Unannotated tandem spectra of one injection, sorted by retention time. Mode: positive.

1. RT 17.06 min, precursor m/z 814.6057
mz_values = [146.982,152.110,184.073,231.838,427.227,472.575,506.064,530.248,609.488,631.469,658.224,740.547,755.460,796.570]
intensity_values = [46,5,60,5,5,4,5,5,19,100,5,5,13,10]

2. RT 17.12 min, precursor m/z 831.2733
mz_values = [184.015,185.069,250.206,251.151,488.344,489.455,506.492,507.662,647.538,648.539,749.185,770.628,771.479,772.500]
intensity_values = [100,9,23,5,33,7,31,8,25,6,5,12,79,48]

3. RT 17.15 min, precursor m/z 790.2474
mz_values = [149.045,184.073,223.064,225.042,237.079,266.998,281.051,285.010,299.062,341.017,355.070,359.029,415.037,429.088]
intensity_values = [10,100,10,8,51,9,24,24,16,30,66,23,3,6]

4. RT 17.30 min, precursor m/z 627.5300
mz_values = [236.998,238.000,269.184,341.233]
intensity_values = [17,10,5,100]

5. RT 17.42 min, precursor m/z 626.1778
mz_values = [149.045,163.061,221.084,237.079,239.095,266.999,281.051,285.010,299.062,355.070,371.065,400.985,415.037,489.056]
intensity_values = [5,4,13,26,4,3,11,7,9,100,3,6,7,3]

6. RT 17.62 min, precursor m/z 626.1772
mz_values = [149.045,163.061,221.085,237.080,239.095,266.999,281.051,285.010,299.062,355.070,371.065,400.985,415.037,489.056]
intensity_values = [5,5,15,20,5,3,13,7,9,100,5,8,8,4]

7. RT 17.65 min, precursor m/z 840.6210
mz_values = [502.369,654.625,655.614,657.498,753.523,780.577,781.563,782.560,793.518,805.169,806.057]
intensity_values = [3,4,29,4,6,4,12,100,3,6,3]

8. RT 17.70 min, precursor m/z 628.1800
mz_values = [149.045,163.061,221.085,237.080,238.080,239.078,281.051,283.048,299.063,355.070,356.071,357.068,402.983,417.035]
intensity_values = [11,10,18,28,7,12,11,9,8,64,42,100,11,10]

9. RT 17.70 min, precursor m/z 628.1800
mz_values = [237.087,238.115,239.134,341.319,342.357,355.076,356.085,357.090,373.101,577.554,579.008,595.135,610.148,611.117]
intensity_values = [62,21,25,53,11,61,50,100,3,6,80,32,8,27]

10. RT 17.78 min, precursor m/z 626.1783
mz_values = [149.045,163.061,221.084,237.079,239.095,266.999,281.051,285.010,299.062,355.070,371.065,400.984,415.037,489.056]
intensity_values = [6,7,17,23,5,3,14,8,10,100,7,10,9,4]

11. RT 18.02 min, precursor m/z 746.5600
mz_values = [183.997,185.011,185.999,339.259,362.117,385.183,605.506,621.468,622.440,728.600,729.547]
intensity_values = [100,28,10,3,15,7,4,3,36,9,6]

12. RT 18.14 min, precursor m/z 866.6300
mz_values = [683.238,769.590,806.485,807.729,808.504,828.491,829.528,848.544]
intensity_values = [4,3,3,17,100,40,8,6]

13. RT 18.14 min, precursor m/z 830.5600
mz_values = [646.502,647.491,770.516,771.462]
intensity_values = [6,20,30,100]

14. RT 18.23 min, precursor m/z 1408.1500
mz_values = [686.555,703.567,704.571,705.567,717.600,718.635,886.615,887.631,888.642]
intensity_values = [4,92,100,19,4,3,53,75,14]

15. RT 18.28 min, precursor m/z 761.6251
mz_values = [184.031,462.843,478.439,504.164,520.467,523.352,578.491,633.945,702.492,703.463,725.563,732.829,743.534,744.490]
intensity_values = [59,10,20,11,11,28,11,33,11,48,12,27,100,12]

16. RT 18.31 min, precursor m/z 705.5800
mz_values = [125.000,184.073,185.077,186.078]
intensity_values = [3,100,26,11]

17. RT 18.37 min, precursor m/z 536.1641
mz_values = [147.066,149.045,167.055,221.084,223.064,239.095,281.051,299.062,326.966,341.018,344.976,359.028,415.037,503.108]
intensity_values = [14,53,7,14,11,4,100,74,12,16,18,11,57,4]

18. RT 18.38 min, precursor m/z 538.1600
mz_values = [147.066,149.045,151.041,221.084,281.051,282.051,283.048,299.061,300.062,301.059,328.963,343.015,346.974,417.034]
intensity_values = [24,88,24,18,91,41,100,63,29,72,20,23,31,80]

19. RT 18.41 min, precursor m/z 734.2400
mz_values = [184.007,185.030,237.129,238.075,239.143,240.125,684.570,685.179]
intensity_values = [85,16,8,4,9,4,25,100]

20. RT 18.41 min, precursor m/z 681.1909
mz_values = [149.045,163.060,181.071,221.084,225.043,237.079,281.051,285.009,299.061,311.098,355.071]
intensity_values = [11,26,6,9,6,100,11,3,8,5,6]

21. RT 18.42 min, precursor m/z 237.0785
mz_values = [123.039,123.936,134.952,159.199,165.007,173.103,177.162,190.120,191.095,195.021,207.020,219.105]
intensity_values = [8,6,8,9,11,19,19,14,23,14,41,100]

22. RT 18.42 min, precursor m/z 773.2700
mz_values = [184.154,185.106,186.031,386.337,502.278,633.695,645.470,648.388,651.969,705.239,712.471,713.468,714.544,754.746]
intensity_values = [100,48,16,5,5,7,9,7,8,8,4,30,7,12]

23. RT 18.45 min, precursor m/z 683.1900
mz_values = [149.045,163.060,165.057,181.071,221.084,225.043,237.079,238.080,239.076,281.051,299.062,301.058,311.098,357.068]
intensity_values = [13,30,4,7,8,7,100,27,33,8,5,4,5,5]

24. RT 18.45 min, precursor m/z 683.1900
mz_values = [163.114,207.063,237.094,238.079,239.099,311.128,312.129,313.154,385.082,386.200,387.255,459.269,461.198]
intensity_values = [10,5,100,22,49,7,5,6,5,3,5,7,8]

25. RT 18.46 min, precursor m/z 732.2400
mz_values = [184.073,237.080,238.080,239.076]
intensity_values = [100,60,17,20]

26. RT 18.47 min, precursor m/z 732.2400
mz_values = [183.982,237.061,238.991,682.989]
intensity_values = [32,10,4,100]

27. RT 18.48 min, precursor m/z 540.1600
mz_values = [149.045,151.042,281.051,282.051,283.048,284.048,285.046,300.062,301.059,302.059,303.056,417.033,418.035,419.032]
intensity_values = [55,41,25,24,100,35,41,21,73,24,31,29,20,80]

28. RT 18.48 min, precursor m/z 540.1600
mz_values = [281.957,282.987,283.996,284.999,301.005,507.003,522.464,523.076]
intensity_values = [4,17,4,7,3,56,12,100]

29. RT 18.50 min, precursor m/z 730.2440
mz_values = [184.004,237.027,680.173,681.092]
intensity_values = [12,18,7,100]

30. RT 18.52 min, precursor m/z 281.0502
mz_values = [73.031,97.104,148.930,151.058,156.106,175.162,203.253,206.087,207.126,221.151,223.031,263.191,263.931,265.094]
intensity_values = [51,18,20,22,27,25,59,40,73,16,28,100,16,18]

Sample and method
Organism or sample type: Homo sapiens
MS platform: LTQ Velos ETD
Run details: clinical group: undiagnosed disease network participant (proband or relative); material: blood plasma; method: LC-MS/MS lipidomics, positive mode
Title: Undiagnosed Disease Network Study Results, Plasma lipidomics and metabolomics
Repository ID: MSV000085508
